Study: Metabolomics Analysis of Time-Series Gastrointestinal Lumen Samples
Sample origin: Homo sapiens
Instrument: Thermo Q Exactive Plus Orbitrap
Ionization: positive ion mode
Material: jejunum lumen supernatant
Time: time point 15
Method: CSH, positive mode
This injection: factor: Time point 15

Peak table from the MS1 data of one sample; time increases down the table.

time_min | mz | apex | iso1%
12.35 | 342.3125 | 1.2e5 | -
12.36 | 213.1919 | 2.2e5 | -
12.36 | 214.1096 | 3.3e5 | -
12.36 | 291.2443 | 2.4e5 | -
12.36 | 287.1800 | 1.5e5 | -
12.36 | 215.1058 | 1.5e5 | -
12.37 | 1255.1860 | 3.2e5 | 102
12.37 | 344.8672 | 1.5e5 | -
12.38 | 214.1450 | 6.9e5 | -
12.38 | 214.0679 | 2.2e5 | -
12.38 | 384.3683 | 2.1e5 | -
12.38 | 843.7249 | 1.4e5 | -
12.38 | 242.1774 | 1.2e5 | -
12.39 | 1322.2380 | 4.2e5 | -
12.39 | 159.0272 | 1.8e5 | -
12.40 | 1101.0731 | 4.9e5 | 76
12.40 | 1072.0217 | 3.0e5 | -
12.40 | 535.4571 | 1.3e5 | -
12.40 | 465.3788 | 7.1e5 | 23
12.40 | 241.1745 | 5.8e5 | -
12.40 | 181.1705 | 2.3e5 | -
12.40 | 391.2561 | 2.1e5 | -
12.40 | 413.3755 | 1.6e5 | -
12.40 | 457.4384 | 1.5e5 | -
12.40 | 312.2546 | 1.5e5 | -
12.40 | 443.4223 | 1.3e5 | -
12.41 | 588.8221 | 1.6e5 | -
12.41 | 314.2701 | 1.3e5 | -
12.42 | 141.1392 | 1.5e5 | -
12.42 | 140.9978 | 1.2e5 | -
12.43 | 1389.2970 | 5.9e5 | 117
12.43 | 142.0043 | 4.5e5 | -
12.43 | 259.1484 | 3.8e5 | -
12.43 | 216.0817 | 1.8e5 | -
12.43 | 130.1538 | 1.6e5 | -
12.43 | 284.2788 | 1.4e5 | -
12.43 | 131.1567 | 1.3e5 | -
12.43 | 157.9910 | 1.3e5 | -
12.43 | 400.8290 | 1.2e5 | -
12.43 | 214.0299 | 5.3e5 | -
12.43 | 1284.0914 | 1.6e5 | -
12.43 | 177.0222 | 1.4e5 | -
12.43 | 230.1020 | 1.3e5 | -
12.44 | 1371.1973 | 2.3e5 | 114
12.45 | 855.7263 | 4.8e5 | 72
12.45 | 195.1866 | 3.5e5 | -
12.45 | 278.2491 | 2.1e5 | -
12.45 | 1385.2127 | 1.7e5 | 121
12.46 | 209.2021 | 2.8e5 | -
12.46 | 1396.2654 | 3.3e5 | 72
12.46 | 225.1970 | 3.1e5 | -
12.46 | 398.3839 | 1.7e5 | -
12.46 | 372.0481 | 1.6e5 | -
12.47 | 1457.3584 | 6.2e5 | 137
12.47 | 1286.1082 | 3.6e5 | 101
12.47 | 1308.0900 | 2.5e5 | 67
12.47 | 506.4226 | 1.9e5 | -
12.47 | 1331.1629 | 1.7e5 | 103
12.47 | 419.3172 | 1.5e5 | -
12.47 | 425.4482 | 1.4e5 | -
12.48 | 165.0918 | 1.4e5 | -
12.48 | 379.9181 | 1.2e5 | -
12.49 | 410.8577 | 3.0e5 | -
12.49 | 214.1132 | 2.0e5 | -
12.49 | 274.8824 | 1.4e5 | -
12.49 | 130.1867 | 1.2e5 | -
12.49 | 142.0043 | 4.6e5 | -
12.49 | 1464.3271 | 1.8e5 | 107
12.50 | 228.1971 | 1.3e5 | -
12.51 | 343.3333 | 1.8e5 | -
12.53 | 214.1097 | 4.1e5 | -
12.53 | 186.2225 | 2.8e5 | -
12.53 | 386.3840 | 1.4e5 | -
12.53 | 130.1652 | 1.4e5 | -
12.53 | 142.0043 | 4.2e5 | -
12.53 | 130.1325 | 1.3e5 | -
12.54 | 297.2914 | 3.4e5 | -
12.54 | 1527.4355 | 2.9e5 | 106
12.54 | 258.1283 | 1.5e5 | -
12.54 | 285.2912 | 1.4e5 | -
12.55 | 214.0680 | 2.5e5 | -
12.55 | 284.9114 | 1.9e5 | -
12.55 | 676.8666 | 1.8e5 | -
12.55 | 130.1652 | 1.7e5 | -
12.55 | 198.1968 | 1.4e5 | -
12.56 | 158.1910 | 2.5e5 | -
12.56 | 167.0347 | 1.9e5 | -
12.56 | 310.2389 | 1.6e5 | -
12.56 | 750.7968 | 1.5e5 | -
12.56 | 451.3630 | 1.4e5 | -
12.56 | 381.2996 | 1.2e5 | -
12.56 | 420.8866 | 7.4e5 | -
12.56 | 480.8426 | 1.8e5 | -
12.56 | 682.8088 | 1.6e5 | -
12.56 | 352.2474 | 1.6e5 | -
12.56 | 201.0590 | 1.2e5 | -
12.57 | 229.1098 | 2.3e5 | -
12.57 | 412.8549 | 2.1e5 | -
12.57 | 366.3746 | 2.0e5 | -
12.57 | 354.3130 | 1.3e5 | -
12.57 | 334.2366 | 1.2e5 | -
12.57 | 140.9979 | 1.2e5 | -
12.58 | 478.8455 | 2.9e5 | -
12.58 | 548.8303 | 1.6e5 | -
12.59 | 283.2756 | 4.8e5 | -
12.59 | 196.1810 | 1.6e5 | -
12.59 | 329.1056 | 1.4e5 | -
12.59 | 616.8178 | 1.2e5 | -
12.59 | 598.8504 | 3.3e5 | -
12.59 | 436.3277 | 2.8e5 | -
12.59 | 371.3648 | 1.5e5 | -
12.59 | 158.0353 | 1.5e5 | -
12.59 | 478.4310 | 1.4e5 | 47
12.60 | 384.3684 | 2.3e5 | -
12.60 | 490.8715 | 2.0e5 | -
12.60 | 140.1270 | 1.5e5 | -
12.61 | 214.0302 | 7.0e5 | -
12.61 | 352.8990 | 5.9e5 | -
12.61 | 172.2067 | 4.2e5 | -
12.61 | 218.9207 | 3.8e5 | -
12.61 | 422.8836 | 3.0e5 | -
12.61 | 214.9577 | 2.1e5 | -
12.61 | 170.0278 | 1.4e5 | -
12.61 | 684.8059 | 1.3e5 | -
12.61 | 355.3336 | 1.3e5 | -
12.62 | 391.2561 | 1.6e5 | -
12.62 | 379.9180 | 1.3e5 | -
12.62 | 218.1520 | 1.2e5 | -
12.62 | 198.1776 | 3.1e5 | -
12.62 | 302.1989 | 1.5e5 | -
12.62 | 535.4575 | 1.3e5 | -
12.63 | 354.8960 | 2.1e5 | -
12.63 | 546.8334 | 2.1e5 | -
12.63 | 304.2623 | 1.7e5 | -
12.63 | 342.1931 | 1.7e5 | -
12.63 | 447.9058 | 1.5e5 | -
12.65 | 488.8744 | 6.2e5 | -
12.65 | 211.1944 | 5.6e5 | -
12.65 | 534.4539 | 3.3e5 | -
12.65 | 415.2743 | 2.8e5 | -
12.65 | 530.8628 | 2.3e5 | -
12.65 | 614.8214 | 1.5e5 | -
12.65 | 344.8676 | 1.3e5 | -
12.65 | 694.8356 | 1.3e5 | -
12.65 | 449.3392 | 4.6e5 | 27
12.65 | 318.2418 | 2.3e5 | -
12.65 | 803.5463 | 1.2e5 | -
12.66 | 239.2257 | 6.7e5 | 9
12.66 | 142.0044 | 4.4e5 | -
12.66 | 227.2074 | 3.6e5 | -
12.66 | 167.1549 | 2.6e5 | -
12.67 | 144.1752 | 3.7e5 | -
12.67 | 762.8235 | 1.2e5 | -
12.68 | 153.1392 | 4.7e5 | -
12.68 | 692.8379 | 4.4e5 | -
12.68 | 556.8623 | 3.6e5 | -
12.68 | 558.8595 | 1.5e5 | -
12.68 | 744.8547 | 3.9e5 | -
12.68 | 676.8667 | 3.8e5 | -
12.68 | 624.8500 | 3.5e5 | -
12.68 | 760.8259 | 3.0e5 | -
12.68 | 880.8295 | 2.8e5 | -
12.68 | 828.8132 | 2.7e5 | -
12.68 | 132.1389 | 1.4e5 | -
12.68 | 196.1592 | 1.4e5 | -
12.69 | 1042.8061 | 6.9e5 | -
12.69 | 668.8731 | 6.7e5 | -
12.69 | 429.2420 | 6.1e5 | 19
12.69 | 217.1056 | 5.8e5 | -
12.69 | 178.1345 | 5.3e5 | -
12.69 | 948.8176 | 2.8e5 | -
12.69 | 178.1234 | 2.6e5 | -
12.69 | 765.8415 | 2.3e5 | -
12.69 | 833.8277 | 2.1e5 | -
12.69 | 194.1294 | 2.1e5 | -
12.69 | 1016.8050 | 1.9e5 | -
12.69 | 214.0630 | 1.8e5 | -
12.69 | 896.8027 | 1.6e5 | -
12.69 | 812.8404 | 1.5e5 | -
12.69 | 697.8532 | 1.4e5 | -
12.69 | 1084.7924 | 1.2e5 | -
12.69 | 247.1673 | 1.2e5 | -
12.69 | 261.1322 | 1.2e5 | -
12.70 | 294.9402 | 8.0e5 | -
12.70 | 736.8603 | 6.5e5 | -
12.70 | 1110.7938 | 4.3e5 | -
12.70 | 200.0746 | 3.8e5 | -
12.70 | 600.8852 | 3.3e5 | -
12.70 | 689.8669 | 2.0e5 | -
12.70 | 218.1523 | 1.9e5 | -
12.70 | 157.0843 | 1.4e5 | -
12.70 | 242.9267 | 1.3e5 | -
12.71 | 187.0583 | 4.9e5 | -
12.71 | 258.0988 | 4.9e5 | -
12.71 | 692.9200 | 2.8e5 | -
12.71 | 828.8967 | 2.7e5 | -
12.71 | 760.9089 | 2.4e5 | -
12.71 | 896.8834 | 1.4e5 | -
12.72 | 488.9578 | 7.2e5 | -
12.72 | 139.1236 | 6.4e5 | -
